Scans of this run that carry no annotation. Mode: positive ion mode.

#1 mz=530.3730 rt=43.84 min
mz = [399.6758,444.8956,470.5485,472.6626,473.4346,474.5065,483.7793,485.6567,486.5761,496.6910,503.7229,511.8190,512.6846,513.5969];
rel_int = [10,10,12,18,8,26,7,10,6,7,8,21,100,62];

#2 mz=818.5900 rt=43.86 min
mz = [184.2199,457.5370,481.4260,482.5260,619.8636,633.8856,677.8116,698.7084,731.7516,759.7434,782.9110,784.9540,800.8228,801.7657];
rel_int = [11,7,8,9,4,28,6,18,4,5,4,15,100,6];

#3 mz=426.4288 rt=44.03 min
mz = [141.9133,189.2327,204.2519,215.2014,216.2682,217.2557,227.9988,322.2543,334.2310,342.3934,396.6586,397.6733,406.6920,409.4686];
rel_int = [8,8,6,68,79,23,6,6,5,6,12,6,6,100];

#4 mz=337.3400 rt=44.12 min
mz = [85.0962,95.1306,109.1070,109.9975,123.1358,137.1416,139.1773,169.1837,263.3075,264.2119,267.3242,279.1897,295.3626,301.3368];
rel_int = [14,59,98,9,100,50,18,11,35,9,58,11,10,18];

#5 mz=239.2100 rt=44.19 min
mz = [138.0578,141.0408,182.2179,196.2446,197.2143,221.2751];
rel_int = [15,2,39,19,3,100];

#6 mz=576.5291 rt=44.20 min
mz = [309.3670,352.4133,463.6599,464.5500,465.5487,517.7927,518.6904,557.6687,558.6780,559.6331];
rel_int = [8,12,3,100,11,3,4,5,13,4];

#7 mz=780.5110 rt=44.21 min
mz = [120.9660,146.9817,164.0081,184.0730,207.9974,503.3716,537.3900,621.4828,635.3669,639.4943,657.5055,678.4075,719.4587,737.4688];
rel_int = [16,5,27,100,10,5,29,16,24,70,10,15,5,11];

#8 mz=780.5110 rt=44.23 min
mz = [184.0748,621.6207,639.6888,648.5577,650.6851,657.6680,678.6146,719.6656,721.7579,737.6802,744.7617,746.8153,762.7146,763.7819];
rel_int = [7,11,56,8,11,19,83,12,14,43,12,10,100,23];

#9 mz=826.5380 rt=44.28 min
mz = [184.1148,601.6619,602.7256,641.7896,685.9688,713.8381,714.8368,724.7468,739.7450,766.8722,767.8220,792.8876,808.8285,809.7001];
rel_int = [100,6,7,16,3,23,20,4,4,4,7,6,95,5];

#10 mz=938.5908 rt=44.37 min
mz = [549.6420,766.3560,776.8800,785.1663,826.9373,852.0928,853.8424,854.7461,878.9846,880.9878,906.9667,908.8787,920.9075,921.8187];
rel_int = [4,4,6,4,6,4,100,11,4,4,4,4,24,6];

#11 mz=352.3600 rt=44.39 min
mz = [111.1499,125.1593,135.1388,156.2045,177.2178,184.2029,199.0573,212.2438,213.2549,221.2416,226.2497,240.2780,316.6694,336.2842];
rel_int = [31,23,8,29,8,59,9,72,10,15,100,89,8,8];

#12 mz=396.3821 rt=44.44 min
mz = [83.1143,111.0871,123.1170,129.1019,129.8651,137.1693,166.2114,179.2156,250.2622,269.2608,350.7346,359.6857,380.1403,380.8115];
rel_int = [5,69,4,100,5,2,2,2,3,24,7,7,6,2];

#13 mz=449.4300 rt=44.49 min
mz = [123.1390,137.1581,151.1495,165.1697,225.2753,239.2845,377.6913,393.4563,403.6508,405.6894,417.7308,430.8438,432.4182,433.2141];
rel_int = [59,11,26,23,9,7,8,100,22,9,18,25,35,9];

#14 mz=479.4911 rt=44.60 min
mz = [139.1694,404.7071,419.6808,434.5206,437.5002];
rel_int = [10,11,23,100,8];

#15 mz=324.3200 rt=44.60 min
mz = [212.2016,212.9812,248.3091,253.2242,261.8629,279.3318,280.3017,288.3498,301.1310,304.6874];
rel_int = [10,6,6,5,6,100,14,5,4,7];

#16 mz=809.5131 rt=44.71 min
mz = [184.0801,255.3058,283.3561,445.4095,483.3152,626.6749,668.8312,697.7988,724.7156,749.7822,750.8539,778.7629,791.8481,800.9696];
rel_int = [57,21,40,15,17,18,34,18,67,36,99,15,100,75];

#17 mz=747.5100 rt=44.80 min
mz = [124.9992,184.0730,185.0770,563.4640,564.4677];
rel_int = [2,100,12,3,15];

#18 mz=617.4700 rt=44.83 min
mz = [475.3005,505.5792,515.7001,529.7103,543.6675,557.6646,559.6423,561.4800,562.2003,571.7020,572.6116,598.8450,599.7204,600.7983];
rel_int = [11,25,6,11,9,19,18,55,8,11,6,16,100,12];

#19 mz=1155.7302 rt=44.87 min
mz = [472.5014,508.9323,647.6245,663.7847,664.8640,741.8771,817.8521,900.1978,913.7115,952.3514,958.6992,1044.3298,1083.5575,1137.8442];
rel_int = [67,45,42,41,46,44,51,91,57,45,72,72,92,100];

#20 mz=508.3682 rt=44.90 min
mz = [317.7627,421.0352,444.7221,450.8199,451.5505,452.5270,463.6802,466.6998,472.6917,473.6512,476.7139,489.6611,491.6593,493.7091];
rel_int = [10,14,10,19,24,36,42,10,25,10,19,100,74,18];

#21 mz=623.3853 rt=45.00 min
mz = [399.1353,455.1977,511.2604,567.3226];
rel_int = [8,55,100,24];

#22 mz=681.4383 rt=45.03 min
mz = [184.1341,569.6706,607.6293,617.8116,618.8243,621.0785,621.8091,622.8114,623.7718,624.8872,625.6909,662.9221,663.7397,664.8921];
rel_int = [70,67,42,25,21,22,25,20,21,41,59,83,100,28];

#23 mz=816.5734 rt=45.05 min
mz = [184.2141,550.8234,599.6599,630.9173,631.8129,632.7343,634.7731,660.7439,675.7894,704.7246,780.9565,782.8993,798.8413,799.8901];
rel_int = [12,9,6,6,84,4,5,6,8,9,8,32,100,14];

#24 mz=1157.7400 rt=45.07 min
mz = [299.2783,343.8555,386.8546,485.9290,497.1093,559.5311,630.7976,691.8075,697.7568,833.5457,887.0662,1057.2097,1140.1606,1141.2667];
rel_int = [11,24,16,12,11,11,12,21,16,11,21,19,33,100];

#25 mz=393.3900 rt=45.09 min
mz = [95.0857,97.1011,109.1012,123.1168,137.1323,151.1481,375.3731];
rel_int = [3,3,4,4,3,2,100];

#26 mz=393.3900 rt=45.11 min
mz = [109.1116,123.1419,137.1559,151.1412,165.1858,207.2483,211.2360,239.2717,253.3098,277.3133,281.3395,309.3829,323.3946,376.3876];
rel_int = [9,10,12,13,12,9,9,11,16,7,14,24,10,100];

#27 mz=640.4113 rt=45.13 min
mz = [327.3831,550.8456,552.7654,559.7589,568.7098,577.7158,582.7371,584.3331,595.6736,596.8167,604.8636,621.8210,622.7722,623.7257];
rel_int = [6,7,10,11,14,16,34,30,13,7,9,13,100,51];

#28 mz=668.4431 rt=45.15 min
mz = [399.1356,455.1978,511.2605,567.3228];
rel_int = [13,72,100,22];

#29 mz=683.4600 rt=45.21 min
mz = [552.8659,570.7501,571.7532,581.7003,589.7867,620.1110,623.7744,624.7653,625.6501,627.6263,637.8323,664.8007,665.8087,666.6006];
rel_int = [22,23,19,14,12,16,33,13,20,15,17,47,100,19];

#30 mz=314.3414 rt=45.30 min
mz = [123.8998,130.9686,157.0659,195.9875,211.1038,216.8994,254.1727,271.8056,297.2446,298.0566,304.0505,312.6854];
rel_int = [6,4,5,15,6,14,5,8,100,61,9,12];

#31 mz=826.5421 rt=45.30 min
mz = [184.1400,560.5433,641.8517,652.6439,685.8541,697.8408,724.8839,739.8153,741.7955,768.0118,768.9240,790.8889,793.0143,808.8245];
rel_int = [65,8,8,15,8,14,13,15,11,19,12,10,26,100];

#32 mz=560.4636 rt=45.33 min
mz = [364.4182,448.5228,449.4767,473.6654,476.6547,486.5895,487.5877,502.9223,503.7749,504.6901,515.6738,541.6981,542.6880,543.7027];
rel_int = [3,100,5,2,4,51,2,6,17,5,5,10,25,7];

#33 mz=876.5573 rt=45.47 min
mz = [616.8396,622.6859,668.5900,691.9678,696.6759,789.8390,791.8102,816.7771,818.5361,840.7180,843.0104,858.1616,858.8813,859.9191];
rel_int = [13,10,15,35,17,17,87,19,19,19,35,13,100,17];

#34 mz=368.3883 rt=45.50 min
mz = [102.1193,109.1326,116.1379,123.1557,140.1674,308.3824,327.3450,332.4035,333.3704,353.3392];
rel_int = [50,66,34,100,38,50,37,66,34,38];

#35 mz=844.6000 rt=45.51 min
mz = [481.3848,482.4266,483.4512,484.4861,562.5677,659.8191,702.7469,724.8008,732.8906,808.9343,810.8485,826.9064,827.8741,835.8107];
rel_int = [26,29,23,18,7,88,11,12,5,11,23,100,5,5];

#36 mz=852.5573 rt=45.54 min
mz = [184.0722,287.1159,547.8340,575.7883,667.7740,740.9575,765.8317,775.8350,777.1827,792.9089,793.7848,794.9142,834.8208,835.7838];
rel_int = [14,58,13,12,30,19,18,12,12,11,48,10,100,12];

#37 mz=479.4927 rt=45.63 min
mz = [123.1536,140.9376,211.2308,403.8887,417.7238,418.6908,419.6850,421.6571,423.4881,432.6560,447.7173,449.6765,450.7598,463.5538];
rel_int = [16,24,10,8,8,13,14,14,100,33,25,15,9,8];

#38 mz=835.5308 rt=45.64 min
mz = [355.2286,356.2281,479.2992,481.4336,553.5136,575.6490,581.5295,722.7482,748.7346,750.8029,776.8257,777.9905,817.8536,818.8456];
rel_int = [22,23,40,20,24,68,24,22,26,23,65,19,100,28];

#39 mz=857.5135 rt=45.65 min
mz = [265.1345,283.1131,283.7632,575.7096,597.7117,615.7283,672.8479,839.6383];
rel_int = [3,100,16,51,74,10,3,3];

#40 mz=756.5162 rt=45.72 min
mz = [184.1114,208.0853,549.5923,571.7134,615.6686,644.8583,658.7570,669.6844,682.6125,697.7408,698.8090,721.6409,738.7601,739.7777];
rel_int = [22,74,68,37,72,21,39,99,30,20,13,11,100,22];

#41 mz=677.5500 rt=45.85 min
mz = [184.0731,185.0767,186.0775];
rel_int = [100,27,11];

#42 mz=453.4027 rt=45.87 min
mz = [96.1027,380.4382,381.2581,396.4847,397.3942,436.4482];
rel_int = [14,100,3,3,25,4];

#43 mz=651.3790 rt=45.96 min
mz = [149.0982,177.1209,363.2936,384.2926,419.3546,445.3998,475.4171,476.1379,529.4362,595.4726,633.7165];
rel_int = [4,10,14,2,48,13,47,2,4,100,3];

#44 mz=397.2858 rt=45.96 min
mz = [95.0855,97.1012,109.1009,285.1615,300.3258,301.3312,341.2238,350.3051,351.3080,354.3723,355.3759,378.3735,379.3770,397.2807];
rel_int = [3,3,5,35,9,3,100,17,11,18,7,5,7,9];

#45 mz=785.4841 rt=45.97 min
mz = [124.9997,184.0731,185.0768,307.1088,363.1715,419.2339,475.2963,600.5073,644.5322,671.3734];
rel_int = [2,100,8,8,60,30,7,2,5,3];

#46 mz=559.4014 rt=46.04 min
mz = [433.5294,446.7212,447.6650,489.6678,499.7684,501.5554,502.8125,504.3538,513.8490,514.5422,523.6893,540.6675,541.6472,542.6083];
rel_int = [3,5,4,3,2,8,100,4,5,4,3,20,69,15];

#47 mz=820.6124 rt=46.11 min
mz = [255.3184,255.9599,459.4579,460.5207,481.3895,482.4150,487.4730,515.5535,802.2428,803.0422,803.8344];
rel_int = [100,10,2,2,5,4,3,4,3,10,54];

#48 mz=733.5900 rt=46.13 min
mz = [184.0699,185.0779,524.3436,548.6755,549.7758,592.7939,657.6747,674.6825,675.7196,678.7312,701.7722,715.1218,715.9808,716.8080];
rel_int = [100,16,10,10,9,37,9,11,61,30,10,28,36,11];

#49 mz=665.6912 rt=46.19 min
mz = [471.5410,541.6512,552.5154,553.5575,591.8341,605.7725,607.7812,608.7365,609.6278,620.8113,629.7540,630.8651,647.7906,648.7857];
rel_int = [5,5,5,7,5,6,19,16,100,5,7,15,43,15];

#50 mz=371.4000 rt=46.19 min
mz = [116.9680,159.0155,171.1125,195.0358,196.0403,252.9550,268.9495,285.0093,301.3297,310.9971,315.3102,329.0076,353.0435,355.0689];
rel_int = [14,2,3,100,2,2,8,3,3,8,3,10,4,3];

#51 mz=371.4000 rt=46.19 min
mz = [101.1352,111.0150,240.7851,285.3086,286.9503,295.3237,311.3081,316.0903,327.7097,329.2964,330.1773,352.7096,355.2448,356.2435];
rel_int = [3,2,2,2,5,10,15,5,7,69,6,4,100,11];

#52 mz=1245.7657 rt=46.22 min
mz = [359.0439,556.0064,688.6123,698.6583,770.4644,1043.0944,1063.1934,1091.4760,1104.2563,1116.1122,1133.4357,1134.4772,1145.2428,1185.9182];
rel_int = [40,48,42,56,40,89,56,57,54,93,56,100,54,42];

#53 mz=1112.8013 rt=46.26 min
mz = [99.0441,111.0442,227.2004,255.2317,283.2632];
rel_int = [2,2,96,20,100];

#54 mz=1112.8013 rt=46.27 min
mz = [227.2103,283.3245,284.1345,327.3596,415.4362,1095.3014,1096.1240];
rel_int = [20,100,3,3,3,3,19];

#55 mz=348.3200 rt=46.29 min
mz = [127.0723,162.1323,179.0752,193.1951,260.3272,274.2958,288.2495,291.2783,292.3586,312.3256,313.3119,320.3475,330.3596,331.2789];
rel_int = [5,8,7,6,5,5,7,11,12,15,10,6,100,30];

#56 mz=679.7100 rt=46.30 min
mz = [184.0731,185.0767,186.0774,187.0810,188.0817,340.3569,557.3652,623.3771];
rel_int = [100,46,56,13,2,4,3,4];

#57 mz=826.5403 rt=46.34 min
mz = [184.1029,573.6627,641.8415,679.7992,685.8978,714.7465,764.3508,767.8640,768.8342,790.8834,792.8579,808.7944,809.8287,814.5035];
rel_int = [52,6,8,7,8,8,7,9,7,7,21,100,15,5];

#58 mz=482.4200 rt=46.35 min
mz = [339.3869,401.6578,403.6988,421.6906,422.6729,425.6745,429.6937,435.6528,436.7584,447.5137,450.6982,463.9633,464.8941,466.2329];
rel_int = [3,3,5,3,3,5,6,42,5,25,5,17,100,33];

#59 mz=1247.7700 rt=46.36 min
mz = [362.3712,869.8269,882.9677,941.1650,956.0929,1035.2504,1045.1118,1056.5938,1106.1885,1116.2140,1136.2574,1188.1381,1229.7397,1240.1620];
rel_int = [29,14,16,21,16,16,100,11,16,17,29,19,34,23];

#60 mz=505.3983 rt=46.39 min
mz = [253.3081,391.4359,393.3039,417.4276,431.5291,447.5197,448.4547,449.4189,450.1742,459.7226,473.6709,475.6591,477.6586,496.9643];
rel_int = [2,4,5,4,5,11,25,100,3,8,5,3,5,5];

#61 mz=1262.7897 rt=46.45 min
mz = [438.2088,669.5620,670.4034,696.0212,725.6963,919.2219,1009.1859,1018.8014,1091.3976,1150.4082,1178.3605,1203.2544,1213.3549,1234.6317];
rel_int = [55,75,50,64,49,41,57,45,82,100,58,44,70,64];

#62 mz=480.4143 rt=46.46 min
mz = [140.1433,141.1467,154.1101,417.4203,418.4240,433.4148,434.4183,480.4154];
rel_int = [5,2,1,4,2,68,27,100];

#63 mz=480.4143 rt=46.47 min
mz = [140.1115,141.0804,197.2304,271.2295,383.4202,390.4755,417.6604,418.5123,423.4513,425.4969,435.5105,445.6670,452.7616,453.6975];
rel_int = [100,32,18,17,91,16,25,21,24,83,53,29,18,37];

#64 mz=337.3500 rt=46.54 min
mz = [81.1071,109.1480,111.1140,149.1740,149.8965,193.2472,238.2457,263.3033,292.2632,318.8672];
rel_int = [44,87,64,29,10,69,11,100,10,14];

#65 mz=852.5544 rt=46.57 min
mz = [276.1977,301.3508,350.3632,491.0571,643.9006,667.8611,699.0261,723.7925,729.8267,738.9480,794.0188,794.8879,834.9396,835.8177];
rel_int = [25,17,26,20,20,19,25,28,45,24,81,24,100,26];

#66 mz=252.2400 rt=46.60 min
mz = [138.1499,138.8622,140.1774,153.1969,153.9735,196.1267];
rel_int = [100,4,63,82,7,3];

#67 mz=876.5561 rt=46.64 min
mz = [547.6263,650.6582,691.8964,696.6259,699.1361,764.8784,799.8311,800.8821,817.8376,818.8925,842.8690,844.8943,858.7419,859.8253];
rel_int = [39,19,58,14,10,14,14,11,15,42,18,11,100,16];

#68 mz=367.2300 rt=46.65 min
mz = [255.2157,283.3422,311.3168,339.3637];
rel_int = [9,2,100,21];

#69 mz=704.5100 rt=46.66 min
mz = [124.9996,184.0731,185.0766,186.0774];
rel_int = [3,100,24,11];

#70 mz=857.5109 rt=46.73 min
mz = [265.1359,283.1291,284.0523,575.7018,597.7120,615.7006,672.8489,839.9065];
rel_int = [2,100,3,44,76,6,5,3];

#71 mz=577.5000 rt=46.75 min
mz = [238.2782,322.3804,340.4086,341.3827,351.3912,352.3914,462.6512,464.5699,465.5347,504.6659,559.6981,561.6739];
rel_int = [4,3,28,7,12,15,3,100,22,6,8,7];

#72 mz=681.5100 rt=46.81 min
mz = [124.9998,184.0730,185.0765,186.0775,187.0808];
rel_int = [5,100,40,34,4];

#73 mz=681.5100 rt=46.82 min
mz = [184.1577,185.1487,186.1853,187.1848,624.8395,662.8116,663.7192];
rel_int = [100,43,28,4,2,2,5];

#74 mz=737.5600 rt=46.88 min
mz = [184.0407,301.3401,339.4069,475.4063,550.6852,551.7975,552.6688,583.7621,601.7408,661.7700,678.6110,679.7200,681.7517,719.8030];
rel_int = [6,15,12,100,13,9,33,9,33,13,8,31,9,19];

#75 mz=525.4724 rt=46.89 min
mz = [267.8867,356.7256,427.6616,441.6500,465.7046,468.3054,469.4228,481.8322,489.7418,490.7378,497.7581,506.7588,507.6688,508.6187];
rel_int = [4,7,7,5,8,82,29,4,9,5,5,23,100,16];

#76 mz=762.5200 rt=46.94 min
mz = [184.1361,185.0779,475.4505,476.5664,575.7292,576.7561,577.7181,578.7012,621.7806,744.1903,744.8713,745.6970];
rel_int = [17,4,4,3,16,19,100,3,3,3,7,2];

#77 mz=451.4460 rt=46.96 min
mz = [109.1236,111.0398,123.1096,125.1198,137.1255,151.1865,153.1644,165.1752,179.2226,281.3109,391.4569,395.4524,432.6655,434.5237];
rel_int = [26,18,34,21,17,49,20,23,17,15,34,100,55,75];

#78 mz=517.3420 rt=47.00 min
mz = [247.2415,405.4964,419.3228,459.6758,460.7692,461.4779,471.6855,475.4409,476.3450,481.7570,486.6759,498.6628,500.4984];
rel_int = [3,5,5,2,3,15,2,100,4,2,2,5,2];

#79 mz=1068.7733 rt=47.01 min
mz = [99.0440,111.0441,155.0700,227.2003,255.2316,283.2631];
rel_int = [3,3,3,79,100,82];

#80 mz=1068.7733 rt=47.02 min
mz = [227.2675,228.1138,284.1487,387.3254,515.6158,531.6027,543.6011,587.7125,769.7250,797.7664,956.1256,957.1135,1050.4117,1051.9912];
rel_int = [100,7,13,9,7,6,5,4,3,4,8,7,4,84];

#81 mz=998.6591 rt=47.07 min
mz = [406.2603,494.7737,512.6942,638.8153,674.1517,674.7876,836.0497,836.8864,886.1367,886.9716,925.0770,964.0162,981.0771,982.0197];
rel_int = [3,24,100,3,4,26,11,35,4,14,4,3,9,4];

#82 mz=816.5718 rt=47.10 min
mz = [184.1738,463.4194,534.5383,575.7406,631.7531,634.6949,675.7668,704.9061,758.8374,780.8591,782.8420,784.8040,798.8225,799.8546];
rel_int = [6,3,4,3,42,4,3,5,4,7,30,5,100,12];

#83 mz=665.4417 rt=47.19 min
mz = [433.7308,459.7093,553.6204,591.8793,605.8022,607.6263,608.6658,609.6011,611.9073,619.8566,620.8683,646.8983,647.7675,648.7527];
rel_int = [4,5,6,5,11,64,36,100,4,7,7,11,41,8];

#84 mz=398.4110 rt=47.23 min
mz = [97.0656,97.1010,111.1170,282.3151,284.3306,300.3255,310.3082,324.3627,338.3761,354.3723,356.3888,368.3886,370.4015,380.3883];
rel_int = [3,4,4,70,10,7,10,14,8,10,17,41,3,100];

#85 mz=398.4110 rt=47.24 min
mz = [97.0944,128.1487,137.1704,179.2290,270.2097,281.3475,299.3423,324.6562,338.4094,339.6533,340.6762,351.8301,366.7411,370.7291];
rel_int = [20,14,28,15,14,20,40,27,100,15,15,14,20,23];

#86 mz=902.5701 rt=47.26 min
mz = [112.0503,135.0364,184.0733,219.2227,227.2000,228.2038,341.3560,377.9411,428.5168,817.5001,837.8404];
rel_int = [7,7,33,7,100,17,10,7,6,19,6];

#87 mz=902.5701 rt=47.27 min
mz = [575.7790,642.6852,717.9805,722.7502,789.9672,790.8815,791.8505,804.7042,817.8081,842.9319,844.9054,869.0287,884.1454,884.8435];
rel_int = [24,29,63,20,36,23,18,18,39,41,25,17,56,100];

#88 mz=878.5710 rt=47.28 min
mz = [287.0918,599.6097,623.5480,695.6785,766.8398,816.1287,818.7600,819.7690,820.8845,843.0663,843.9584,844.9684,860.8669,861.7280];
rel_int = [100,7,15,7,11,6,11,6,10,12,7,8,43,20];

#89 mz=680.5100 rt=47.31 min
mz = [124.9997,184.0731,185.0768,186.0775];
rel_int = [2,100,28,12];

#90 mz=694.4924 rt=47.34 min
mz = [100.1118,184.0730,185.0771,186.0763,384.2973,395.1217,436.3566,481.0813,495.2640,551.3278,607.3892,638.3726,675.0203];
rel_int = [4,100,6,3,2,2,2,2,12,25,12,2,2];

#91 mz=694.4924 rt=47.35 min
mz = [184.0781,607.5786,613.8063,631.9352,634.7175,636.7280,637.6692,638.5546,649.7490,658.8988,659.6553,675.7900,676.7857,677.7660];
rel_int = [10,100,4,6,6,7,9,13,6,6,4,12,29,12];

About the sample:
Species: Homo sapiens
MS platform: LTQ Orbitrap Velos
This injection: material: primary human airway epithelial cells; treatment: mock infection; time: 12 h; method: lipidomics LC-MS/MS positive mode, HSS T3 column, LTQ Orbitrap Velos
Dataset: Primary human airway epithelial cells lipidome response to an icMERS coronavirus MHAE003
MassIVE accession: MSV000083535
